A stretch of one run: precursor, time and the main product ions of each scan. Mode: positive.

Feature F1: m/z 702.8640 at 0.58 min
{"peaks": [[90.9773, 36], [158.9644, 49], [226.9518, 100], [362.9270, 20], [430.9153, 6]]}

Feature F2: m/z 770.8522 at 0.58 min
{"peaks": [[90.9777, 25], [106.9296, 5], [133.0605, 6], [158.9644, 43], [178.2020, 6], [226.9520, 100], [305.2194, 5], [362.9265, 15], [430.9150, 14]]}

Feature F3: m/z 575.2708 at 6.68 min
{"peaks": [[123.0419, 6], [309.7644, 4], [395.2920, 43], [449.3028, 3], [477.3354, 7], [493.3304, 14], [495.3448, 100], [575.2699, 43]]}

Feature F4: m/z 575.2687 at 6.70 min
{"peaks": [[123.0420, 6], [395.2922, 44], [407.2904, 4], [449.3026, 10], [477.3333, 11], [493.3287, 39], [495.3448, 100], [575.2685, 57]]}

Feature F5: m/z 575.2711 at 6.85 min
{"peaks": [[123.0420, 3], [395.2923, 29], [477.3322, 9], [495.3448, 100], [575.2719, 14]]}

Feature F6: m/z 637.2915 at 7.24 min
{"peaks": [[265.1412, 100], [266.1453, 4], [495.3444, 11], [577.2700, 21], [637.2902, 25]]}

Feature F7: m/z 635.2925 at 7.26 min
{"peaks": [[90.9774, 8], [158.9640, 10], [226.9518, 14], [265.1414, 100], [309.8054, 3], [495.3446, 11], [575.2712, 21], [635.2925, 22]]}

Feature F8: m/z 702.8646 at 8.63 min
{"peaks": [[90.9773, 41], [158.9643, 47], [226.9516, 100], [294.9390, 5], [362.9268, 18], [430.9146, 5]]}

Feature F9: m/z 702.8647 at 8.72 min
{"peaks": [[90.9772, 42], [158.9642, 56], [226.9517, 100], [294.9388, 5], [309.9386, 3], [362.9261, 20], [430.9119, 5]]}

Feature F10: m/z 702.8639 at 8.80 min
{"peaks": [[90.9772, 43], [158.9643, 50], [226.9516, 100], [294.9396, 3], [362.9259, 17], [430.9129, 6]]}

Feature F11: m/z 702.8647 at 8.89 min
{"peaks": [[90.9772, 31], [158.9642, 48], [226.9517, 100], [362.9265, 18], [430.9151, 5]]}

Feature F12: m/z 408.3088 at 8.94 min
{"peaks": [[81.0192, 89], [94.0269, 32], [108.0426, 13], [122.0581, 9], [136.0736, 12], [150.0889, 18], [164.1049, 17], [178.1200, 21], [192.1365, 12], [206.1514, 15], [221.1751, 28], [248.1637, 10], [250.1778, 100], [266.1730, 27]]}

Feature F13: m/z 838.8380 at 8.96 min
{"peaks": [[90.9772, 36], [158.9641, 49], [226.9291, 5], [226.9517, 100], [294.9391, 3], [362.9269, 23], [430.9159, 17]]}

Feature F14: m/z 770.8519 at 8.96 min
{"peaks": [[90.9772, 31], [158.9642, 44], [226.9517, 100], [362.9261, 18], [430.9145, 10]]}

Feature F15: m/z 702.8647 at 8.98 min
{"peaks": [[90.9772, 38], [158.9642, 49], [226.9517, 100], [294.9387, 5], [362.9262, 17], [430.9138, 3]]}

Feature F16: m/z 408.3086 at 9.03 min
{"peaks": [[81.0192, 92], [94.0269, 26], [108.0424, 9], [122.0580, 10], [136.0734, 11], [150.0894, 12], [164.1051, 17], [178.1205, 20], [192.1366, 15], [206.1522, 18], [221.1749, 23], [236.1627, 8], [250.1777, 100], [266.1734, 24]]}

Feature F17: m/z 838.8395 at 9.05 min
{"peaks": [[90.9771, 28], [158.9643, 41], [226.9517, 100], [294.9399, 4], [362.9256, 25], [430.9139, 17]]}

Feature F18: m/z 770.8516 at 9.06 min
{"peaks": [[90.9773, 39], [158.9643, 46], [226.9518, 100], [294.9387, 4], [362.9265, 23], [430.9149, 7]]}

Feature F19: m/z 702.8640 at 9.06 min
{"peaks": [[90.9773, 40], [158.9643, 53], [226.9518, 100], [294.9398, 4], [362.9265, 20], [430.9148, 3]]}

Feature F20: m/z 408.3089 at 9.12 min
{"peaks": [[81.0192, 83], [94.0268, 36], [108.0424, 12], [136.0736, 13], [150.0889, 19], [164.1049, 19], [178.1208, 22], [192.1364, 11], [206.1519, 15], [221.1752, 22], [236.1635, 7], [248.1608, 9], [250.1780, 100], [266.1719, 24]]}

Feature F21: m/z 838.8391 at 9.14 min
{"peaks": [[90.9773, 32], [158.9644, 46], [226.9518, 100], [294.9399, 4], [362.9267, 22], [430.9132, 17]]}

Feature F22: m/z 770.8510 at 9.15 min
{"peaks": [[90.9772, 38], [158.9643, 50], [226.9516, 100], [294.9419, 3], [362.9271, 20], [430.9149, 9]]}

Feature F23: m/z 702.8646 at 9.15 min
{"peaks": [[90.9773, 41], [158.9644, 52], [226.9517, 100], [294.9413, 4], [362.9268, 20], [430.9160, 4]]}

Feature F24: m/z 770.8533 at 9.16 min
{"peaks": [[90.9773, 40], [158.9642, 47], [226.9517, 100], [362.9263, 19], [430.9131, 8]]}

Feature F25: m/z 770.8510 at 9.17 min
{"peaks": [[90.9772, 44], [158.9642, 56], [226.9518, 100], [294.9394, 3], [362.9268, 21], [430.9147, 8]]}

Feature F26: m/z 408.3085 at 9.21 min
{"peaks": [[81.0192, 88], [94.0269, 35], [108.0424, 8], [136.0734, 10], [150.0892, 17], [164.1046, 13], [178.1204, 17], [192.1362, 13], [206.1517, 15], [221.1760, 26], [236.1626, 8], [248.1640, 9], [250.1778, 100], [266.1729, 18]]}

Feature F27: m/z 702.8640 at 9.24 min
{"peaks": [[90.9773, 37], [158.9643, 49], [226.9518, 100], [294.9390, 5], [362.9267, 17], [430.9160, 5]]}

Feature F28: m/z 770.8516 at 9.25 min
{"peaks": [[90.9773, 37], [158.9642, 45], [226.9517, 100], [362.9265, 15], [430.9135, 10]]}

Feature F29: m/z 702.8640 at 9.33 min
{"peaks": [[90.9772, 37], [158.9643, 46], [226.9516, 100], [294.9389, 3], [362.9264, 18], [430.9156, 5]]}

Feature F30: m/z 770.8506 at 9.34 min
{"peaks": [[90.9772, 39], [158.9643, 43], [226.9516, 100], [294.9402, 3], [362.9269, 19], [430.9129, 8]]}

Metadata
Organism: Stachytarpheta cayennensis
Instrument: Q Exactive
Sample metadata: method: C18 reverse phase, positive mode, Q Exactive; extract: methanol-water (4:1); latitude and longitude as deposited: 21.64 N, 158.07 W; material: plant
Title: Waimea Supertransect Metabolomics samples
